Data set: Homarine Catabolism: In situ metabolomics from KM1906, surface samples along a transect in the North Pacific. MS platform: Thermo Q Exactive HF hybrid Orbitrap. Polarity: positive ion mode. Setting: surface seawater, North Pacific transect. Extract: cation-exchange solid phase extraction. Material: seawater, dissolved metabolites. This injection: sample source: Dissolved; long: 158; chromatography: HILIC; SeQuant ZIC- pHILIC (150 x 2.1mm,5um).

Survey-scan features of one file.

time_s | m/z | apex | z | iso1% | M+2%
585 | 128.082 | 1.4e4 | - | - | -
586 | 188.027 | 2.1e4 | - | - | -
586 | 198.149 | 1.8e4 | - | - | -
586 | 150.092 | 1.5e4 | - | - | -
586 | 109.065 | 1.5e4 | - | - | -
586 | 155.118 | 1.4e4 | - | - | -
588 | 166.054 | 4.3e4 | - | - | -
588 | 136.047 | 3.7e4 | - | - | -
588 | 179.064 | 1.5e4 | - | - | -
589 | 182.048 | 2.4e4 | - | - | -
589 | 122.082 | 1.9e4 | - | - | -
589 | 164.982 | 1.7e4 | - | - | -
589 | 141.091 | 1.6e4 | - | - | -
590 | 425.267 | 1.8e4 | - | - | -
590 | 63.027 | 1.7e4 | - | - | -
591 | 105.070 | 1.9e4 | - | - | -
591 | 142.997 | 1.5e4 | - | - | -
591 | 170.129 | 1.5e4 | - | - | -
592 | 152.046 | 7.5e4 | - | - | -
592 | 160.133 | 5.2e4 | - | - | -
592 | 422.956 | 3.1e4 | - | - | -
592 | 179.074 | 1.9e4 | - | - | -
592 | 253.029 | 1.9e4 | - | - | -
592 | 102.055 | 1.9e4 | - | - | -
592 | 300.977 | 1.8e4 | - | - | -
592 | 102.067 | 1.8e4 | - | - | -
592 | 141.984 | 1.6e4 | - | - | -
592 | 460.855 | 1.4e4 | - | - | -
593 | 146.118 | 3.9e4 | - | - | -
593 | 109.076 | 2.2e4 | - | - | -
593 | 452.881 | 1.5e4 | - | - | -
594 | 213.036 | 6.3e4 | - | - | -
594 | 178.108 | 1.6e4 | - | - | -
594 | 574.854 | 1.6e4 | - | - | -
595 | 400.974 | 5.5e4 | - | - | -
595 | 126.053 | 3.1e4 | - | - | -
595 | 73.066 | 2.0e4 | - | - | -
595 | 170.154 | 1.5e4 | - | - | -
595 | 230.175 | 1.5e4 | - | - | -
596 | 156.991 | 6.8e4 | - | - | -
596 | 234.186 | 5.2e4 | - | - | -
596 | 420.332 | 4.2e4 | - | - | -
596 | 315.301 | 4.0e4 | - | - | -
596 | 288.290 | 3.5e4 | - | - | -
596 | 244.264 | 3.4e4 | - | - | -
596 | 384.359 | 3.2e4 | - | - | -
596 | 138.055 | 1.6e4 | - | - | -
597 | 246.099 | 1.6e4 | - | - | -
598 | 216.067 | 1.6e4 | - | - | -
598 | 202.144 | 1.5e4 | - | - | -
599 | 104.108 | 5.3e4 | - | - | -
599 | 143.045 | 2.4e4 | - | - | -
599 | 115.076 | 1.5e4 | - | - | -
601 | 251.985 | 1.8e4 | - | - | -
601 | 150.128 | 1.7e4 | - | - | -
601 | 96.033 | 1.6e4 | - | - | -
602 | 322.867 | 1.6e4 | - | - | -
602 | 188.948 | 1.5e4 | - | - | -
602 | 140.038 | 1.5e4 | - | - | -
602 | 209.013 | 1.5e4 | - | - | -
603 | 227.285 | 1.7e4 | - | - | -
603 | 130.134 | 1.6e4 | - | - | -
604 | 276.995 | 2.1e4 | - | - | -
604 | 124.040 | 1.5e4 | - | - | -
605 | 196.976 | 2.6e4 | - | - | -
607 | 140.126 | 1.7e4 | - | - | -
607 | 180.102 | 1.6e4 | - | - | -
607 | 176.140 | 1.6e4 | - | - | -
607 | 487.080 | 1.6e4 | - | - | -
607 | 106.066 | 1.5e4 | - | - | -
607 | 261.144 | 1.5e4 | - | - | -
608 | 147.077 | 1.7e4 | - | - | -
608 | 226.036 | 1.7e4 | - | - | -
608 | 73.040 | 1.6e4 | - | - | -
608 | 139.076 | 1.5e4 | - | - | -
609 | 205.069 | 4.6e4 | - | - | -
609 | 154.050 | 2.3e4 | - | - | -
609 | 102.067 | 1.5e4 | - | - | -
610 | 316.189 | 3.6e4 | - | - | -
610 | 297.974 | 1.8e4 | - | - | -
610 | 89.060 | 1.7e4 | - | - | -
610 | 193.134 | 1.6e4 | - | - | -
610 | 315.984 | 1.5e4 | - | - | -
610 | 299.067 | 1.4e4 | - | - | -
611 | 291.965 | 1.9e4 | - | - | -
611 | 174.113 | 1.8e4 | - | - | -
611 | 222.950 | 1.8e4 | - | - | -
611 | 130.123 | 1.7e4 | - | - | -
611 | 125.082 | 1.6e4 | - | - | -
611 | 144.081 | 1.5e4 | - | - | -
612 | 399.347 | 1.6e4 | - | - | -
613 | 256.059 | 2.5e4 | - | - | -
613 | 124.051 | 1.7e4 | - | - | -
613 | 212.165 | 1.5e4 | - | - | -
613 | 130.065 | 1.5e4 | - | - | -
613 | 183.102 | 1.4e4 | - | - | -
613 | 294.877 | 1.6e4 | - | - | -
613 | 282.031 | 1.6e4 | - | - | -
614 | 200.968 | 2.6e4 | - | - | -
614 | 266.100 | 2.4e4 | - | - | -
614 | 162.076 | 1.7e4 | - | - | -
614 | 186.149 | 1.6e4 | - | - | -
614 | 230.175 | 1.5e4 | - | - | -
614 | 96.033 | 1.4e4 | - | - | -
614 | 180.982 | 1.4e4 | - | - | -
615 | 149.117 | 1.6e4 | - | - | -
615 | 140.037 | 1.4e4 | - | - | -
616 | 392.961 | 1.8e4 | - | - | -
616 | 111.081 | 1.6e4 | - | - | -
617 | 117.066 | 2.2e4 | - | - | -
617 | 367.072 | 1.7e4 | - | - | -
617 | 121.101 | 1.4e4 | - | - | -
618 | 399.109 | 2.1e4 | - | - | -
618 | 159.077 | 1.7e4 | - | - | -
618 | 278.995 | 1.7e4 | - | - | -
618 | 198.128 | 1.5e4 | - | - | -
619 | 136.950 | 2.1e4 | - | - | -
619 | 234.911 | 1.5e4 | - | - | -
620 | 268.894 | 1.4e4 | - | - | -
621 | 105.043 | 6.4e4 | - | - | -
622 | 343.154 | 1.8e4 | - | - | -
622 | 163.937 | 1.7e4 | - | - | -
622 | 246.099 | 1.6e4 | - | - | -
622 | 477.870 | 1.4e4 | - | - | -
623 | 134.081 | 5.2e4 | - | - | -
623 | 166.975 | 2.3e4 | - | - | -
623 | 416.374 | 1.6e4 | - | - | -
624 | 416.848 | 4.4e4 | - | - | -
624 | 357.099 | 1.9e4 | - | - | -
624 | 288.290 | 1.7e4 | - | - | -
624 | 284.295 | 1.6e4 | - | - | -
624 | 113.060 | 1.6e4 | - | - | -
624 | 398.914 | 1.6e4 | - | - | -
624 | 193.134 | 1.4e4 | - | - | -
624 | 356.280 | 1.4e4 | - | - | -
625 | 141.955 | 4.1e4 | - | - | -
625 | 176.092 | 3.1e4 | - | - | -
625 | 214.984 | 3.1e4 | - | - | -
625 | 164.092 | 1.8e4 | - | - | -
625 | 456.884 | 1.7e4 | - | - | -
625 | 112.095 | 1.6e4 | - | - | -
628 | 267.003 | 5.2e4 | - | - | -
628 | 223.038 | 4.1e4 | - | - | -
628 | 240.065 | 2.3e4 | - | - | -
628 | 164.030 | 2.3e4 | - | - | -
629 | 97.017 | 6.8e4 | - | - | -
629 | 141.114 | 5.3e4 | - | - | -
629 | 245.021 | 4.2e4 | - | - | -
629 | 680.481 | 1.6e4 | - | - | -
629 | 374.854 | 1.5e4 | - | - | -
629 | 381.298 | 1.5e4 | - | - | -
630 | 176.128 | 2.4e4 | - | - | -
630 | 301.885 | 1.8e4 | - | - | -
630 | 194.998 | 1.6e4 | - | - | -
630 | 417.847 | 1.5e4 | - | - | -
630 | 268.894 | 1.5e4 | - | - | -
631 | 225.135 | 1.4e4 | - | - | -
632 | 354.940 | 1.6e4 | - | - | -
633 | 106.052 | 1.7e4 | - | - | -
633 | 141.066 | 1.5e4 | - | - | -
633 | 416.374 | 1.5e4 | - | - | -
635 | 101.108 | 3.9e4 | - | - | -
635 | 102.055 | 1.9e4 | - | - | -
635 | 304.900 | 1.6e4 | - | - | -
635 | 319.930 | 1.4e4 | - | - | -
636 | 107.967 | 3.3e4 | - | - | -
636 | 399.347 | 1.7e4 | - | - | -
636 | 111.081 | 1.4e4 | - | - | -
637 | 380.859 | 2.0e4 | - | - | -
638 | 340.349 | 2.1e4 | - | - | -
638 | 360.852 | 2.0e4 | - | - | -
638 | 209.013 | 1.4e4 | - | - | -
639 | 202.144 | 1.9e4 | - | - | -
639 | 140.037 | 1.8e4 | - | - | -
639 | 124.051 | 1.6e4 | - | - | -
639 | 212.165 | 1.4e4 | - | - | -
640 | 93.070 | 1.7e4 | - | - | -
640 | 124.040 | 1.6e4 | - | - | -
642 | 162.985 | 2.3e4 | - | - | -
642 | 149.117 | 1.8e4 | - | - | -
642 | 227.282 | 1.7e4 | - | - | -
642 | 185.154 | 1.6e4 | - | - | -
642 | 284.295 | 1.4e4 | - | - | -
642 | 138.092 | 1.4e4 | - | - | -
643 | 131.082 | 1.6e4 | - | - | -
644 | 84.045 | 1.4e4 | - | - | -
645 | 252.144 | 3.9e4 | - | - | -
645 | 381.298 | 1.9e4 | - | - | -
645 | 98.061 | 1.7e4 | - | - | -
645 | 220.926 | 1.5e4 | - | - | -
645 | 158.118 | 1.5e4 | - | - | -
645 | 136.076 | 1.5e4 | - | - | -
645 | 166.065 | 1.4e4 | - | - | -
645 | 261.144 | 1.4e4 | - | - | -
646 | 325.033 | 2.1e4 | - | - | -
646 | 249.013 | 2.1e4 | - | - | -
646 | 211.097 | 1.9e4 | - | - | -
646 | 154.025 | 1.7e4 | - | - | -
646 | 189.985 | 1.6e4 | - | - | -
647 | 171.074 | 3.6e4 | - | - | -
647 | 129.041 | 2.5e4 | - | - | -
647 | 101.060 | 1.9e4 | - | - | -
647 | 202.180 | 1.8e4 | - | - | -
647 | 476.892 | 1.7e4 | - | - | -
647 | 102.034 | 1.5e4 | - | - | -
648 | 110.072 | 6.2e4 | - | - | -
648 | 193.053 | 5.8e4 | - | - | -
648 | 147.074 | 2.2e4 | - | - | -
648 | 369.958 | 2.0e4 | - | - | -
648 | 385.099 | 1.7e4 | - | - | -
649 | 215.038 | 3.4e4 | - | - | -
649 | 279.976 | 2.1e4 | - | - | -
649 | 250.047 | 2.0e4 | - | - | -
649 | 116.127 | 1.5e4 | - | - | -
650 | 398.913 | 1.9e4 | - | - | -
650 | 529.928 | 1.7e4 | - | - | -
650 | 507.946 | 1.6e4 | - | - | -
650 | 127.075 | 1.5e4 | - | - | -
650 | 229.200 | 1.5e4 | - | - | -
651 | 125.096 | 2.0e4 | - | - | -
651 | 304.900 | 1.8e4 | - | - | -
651 | 153.077 | 1.7e4 | - | - | -
651 | 209.021 | 1.4e4 | - | - | -
652 | 214.004 | 5.7e4 | - | - | -
652 | 171.051 | 4.3e4 | - | - | -
652 | 102.067 | 1.7e4 | - | - | -
652 | 176.007 | 1.6e4 | - | - | -
652 | 230.175 | 1.4e4 | - | - | -
652 | 126.092 | 1.4e4 | - | - | -
652 | 142.997 | 1.4e4 | - | - | -
653 | 132.066 | 3.5e4 | - | - | -
653 | 256.166 | 1.8e4 | - | - | -
654 | 179.056 | 3.1e4 | - | - | -
655 | 94.078 | 6.2e4 | - | - | -
655 | 177.030 | 3.7e4 | - | - | -
655 | 134.101 | 3.0e4 | - | - | -
655 | 288.060 | 2.1e4 | - | - | -
655 | 360.324 | 1.8e4 | - | - | -
655 | 245.113 | 1.7e4 | - | - | -
655 | 128.082 | 1.6e4 | - | - | -
655 | 574.853 | 1.4e4 | - | - | -
656 | 164.971 | 1.6e4 | - | - | -
657 | 170.118 | 1.7e4 | - | - | -
658 | 343.055 | 3.7e4 | - | - | -
658 | 213.074 | 3.3e4 | - | - | -
658 | 332.985 | 2.1e4 | - | - | -
658 | 282.995 | 1.7e4 | - | - | -
659 | 212.040 | 3.9e4 | - | - | -
659 | 134.019 | 2.2e4 | - | - | -
659 | 243.002 | 1.9e4 | - | - | -
659 | 218.045 | 1.8e4 | - | - | -
660 | 106.066 | 1.6e4 | - | - | -
660 | 276.978 | 1.6e4 | - | - | -
660 | 170.154 | 1.5e4 | - | - | -
661 | 84.058 | 2.4e4 | - | - | -
661 | 107.061 | 1.9e4 | - | - | -
661 | 158.081 | 1.6e4 | - | - | -
662 | 86.097 | 1.7e4 | - | - | -
662 | 256.059 | 1.6e4 | - | - | -
662 | 149.117 | 1.5e4 | - | - | -
662 | 84.081 | 1.5e4 | - | - | -
662 | 77.039 | 3.1e4 | - | - | -
662 | 152.128 | 1.9e4 | - | - | -
662 | 124.041 | 1.4e4 | - | - | -
662 | 321.914 | 1.4e4 | - | - | -
662 | 246.099 | 1.4e4 | - | - | -
662 | 140.107 | 1.4e4 | - | - | -
663 | 556.843 | 2.4e4 | - | - | -
663 | 274.911 | 1.8e4 | - | - | -
663 | 360.181 | 1.8e4 | - | - | -
663 | 115.076 | 1.7e4 | - | - | -
663 | 456.884 | 1.6e4 | - | - | -
663 | 140.144 | 1.5e4 | - | - | -
663 | 144.081 | 1.5e4 | - | - | -
664 | 133.080 | 2.0e4 | - | - | -
665 | 220.926 | 2.0e4 | - | - | -
665 | 115.087 | 1.9e4 | - | - | -
665 | 220.933 | 1.6e4 | - | - | -
665 | 188.027 | 1.5e4 | - | - | -
665 | 102.067 | 1.4e4 | - | - | -
665 | 71.050 | 1.4e4 | - | - | -
666 | 479.865 | 2.6e4 | - | - | -
666 | 360.151 | 2.2e4 | - | - | -
666 | 369.135 | 1.9e4 | - | - | -
666 | 117.103 | 1.7e4 | - | - | -
666 | 124.041 | 1.6e4 | - | - | -
667 | 129.066 | 2.9e4 | - | - | -
667 | 360.852 | 1.9e4 | - | - | -
667 | 92.071 | 1.8e4 | - | - | -
667 | 452.881 | 1.7e4 | - | - | -
667 | 122.060 | 1.6e4 | - | - | -
667 | 399.347 | 1.5e4 | - | - | -
667 | 227.201 | 1.5e4 | - | - | -
668 | 335.979 | 4.4e4 | - | - | -
668 | 438.830 | 3.0e4 | - | - | -
668 | 422.870 | 2.0e4 | - | - | -
668 | 473.898 | 1.7e4 | - | - | -
668 | 130.134 | 1.5e4 | - | - | -
669 | 209.048 | 3.8e4 | - | - | -
669 | 153.077 | 1.8e4 | - | - | -
669 | 219.936 | 1.5e4 | - | - | -
669 | 188.128 | 1.5e4 | - | - | -
669 | 381.880 | 1.4e4 | - | - | -
670 | 338.870 | 5.1e4 | - | - | -
670 | 280.900 | 3.0e4 | - | - | -
670 | 360.324 | 2.0e4 | - | - | -
670 | 136.062 | 1.5e4 | - | - | -
670 | 151.062 | 1.4e4 | - | - | -
671 | 210.998 | 5.3e4 | - | - | -
671 | 191.111 | 2.1e4 | - | - | -
671 | 390.965 | 2.1e4 | - | - | -
671 | 477.869 | 1.6e4 | - | - | -
671 | 116.053 | 1.5e4 | - | - | -
671 | 232.980 | 1.4e4 | - | - | -
672 | 268.893 | 2.0e4 | - | - | -
672 | 129.957 | 1.6e4 | - | - | -
673 | 375.888 | 2.5e4 | - | - | -
673 | 202.934 | 1.7e4 | - | - | -
673 | 299.943 | 1.6e4 | - | - | -
673 | 374.854 | 1.5e4 | - | - | -
673 | 142.948 | 1.4e4 | - | - | -
674 | 354.940 | 2.2e4 | - | - | -
674 | 300.977 | 2.1e4 | - | - | -
674 | 130.123 | 1.8e4 | - | - | -
674 | 194.045 | 1.6e4 | - | - | -
674 | 301.885 | 1.5e4 | - | - | -
674 | 139.076 | 1.5e4 | - | - | -
675 | 63.064 | 3.2e4 | - | - | -
675 | 161.009 | 2.6e4 | - | - | -
675 | 380.859 | 2.0e4 | - | - | -
676 | 139.027 | 6.8e4 | - | - | -
676 | 314.887 | 1.8e4 | - | - | -
677 | 318.896 | 2.1e4 | - | - | -
677 | 71.050 | 1.6e4 | - | - | -
677 | 142.997 | 1.5e4 | - | - | -
678 | 206.103 | 3.0e4 | - | - | -
679 | 169.059 | 2.5e4 | - | - | -
679 | 398.914 | 1.6e4 | - | - | -
681 | 319.930 | 1.5e4 | - | - | -
681 | 120.973 | 1.4e4 | - | - | -
682 | 84.045 | 3.4e4 | - | - | -
682 | 252.046 | 1.6e4 | - | - | -
683 | 155.043 | 3.9e4 | - | - | -
683 | 109.065 | 1.6e4 | - | - | -
683 | 209.154 | 1.5e4 | - | - | -
684 | 146.093 | 7.2e4 | - | - | -
684 | 164.982 | 1.8e4 | - | - | -
684 | 141.091 | 1.7e4 | - | - | -
684 | 149.117 | 1.5e4 | - | - | -
685 | 227.281 | 1.9e4 | - | - | -
685 | 188.128 | 1.8e4 | - | - | -
686 | 133.061 | 3.5e4 | - | - | -
686 | 496.979 | 2.2e4 | - | - | -
686 | 433.032 | 2.0e4 | - | - | -
686 | 712.944 | 1.8e4 | - | - | -
686 | 656.949 | 1.6e4 | - | - | -
686 | 124.041 | 1.6e4 | - | - | -
687 | 570.986 | 3.3e4 | - | - | -
687 | 416.051 | 1.9e4 | - | - | -
687 | 186.149 | 1.8e4 | - | - | -
687 | 256.166 | 1.6e4 | - | - | -
687 | 217.004 | 1.6e4 | - | - | -
687 | 169.086 | 1.4e4 | - | - | -
687 | 193.002 | 1.4e4 | - | - | -
688 | 198.149 | 1.7e4 | - | - | -
688 | 212.165 | 1.5e4 | - | - | -
689 | 705.105 | 3.8e4 | - | - | -
689 | 374.041 | 3.2e4 | - | - | -
689 | 634.967 | 2.7e4 | - | - | -
689 | 765.071 | 2.5e4 | - | - | -
689 | 648.963 | 2.4e4 | - | - | -
689 | 564.144 | 2.0e4 | - | - | -
689 | 193.134 | 1.7e4 | - | - | -
689 | 473.056 | 1.5e4 | - | - | -
690 | 419.002 | 6.4e4 | - | - | -
690 | 727.087 | 3.5e4 | - | - | -
690 | 556.989 | 3.1e4 | - | - | -
690 | 749.068 | 2.3e4 | - | - | -
690 | 113.060 | 1.7e4 | - | - | -
690 | 288.290 | 1.4e4 | - | - | -
690 | 787.053 | 1.4e4 | - | - | -
691 | 509.011 | 5.3e4 | 1 | 39 | -
691 | 183.102 | 1.6e4 | - | - | -
691 | 202.144 | 1.4e4 | - | - | -
691 | 586.125 | 1.4e4 | - | - | -
691 | 430.997 | 4.3e4 | - | - | -
691 | 652.935 | 2.3e4 | - | - | -
691 | 391.012 | 2.2e4 | - | - | -
691 | 476.000 | 2.1e4 | - | - | -
691 | 143.107 | 1.6e4 | - | - | -
691 | 771.050 | 1.4e4 | - | - | -
692 | 530.993 | 4.5e4 | - | - | -
692 | 377.043 | 2.0e4 | - | - | -
692 | 415.018 | 1.5e4 | - | - | -
693 | 99.056 | 7.4e4 | - | - | -
693 | 60.058 | 5.8e4 | - | - | -
693 | 72.045 | 2.0e4 | - | - | -
693 | 202.180 | 1.5e4 | - | - | -
694 | 136.062 | 1.6e4 | - | - | -
694 | 140.107 | 1.5e4 | - | - | -
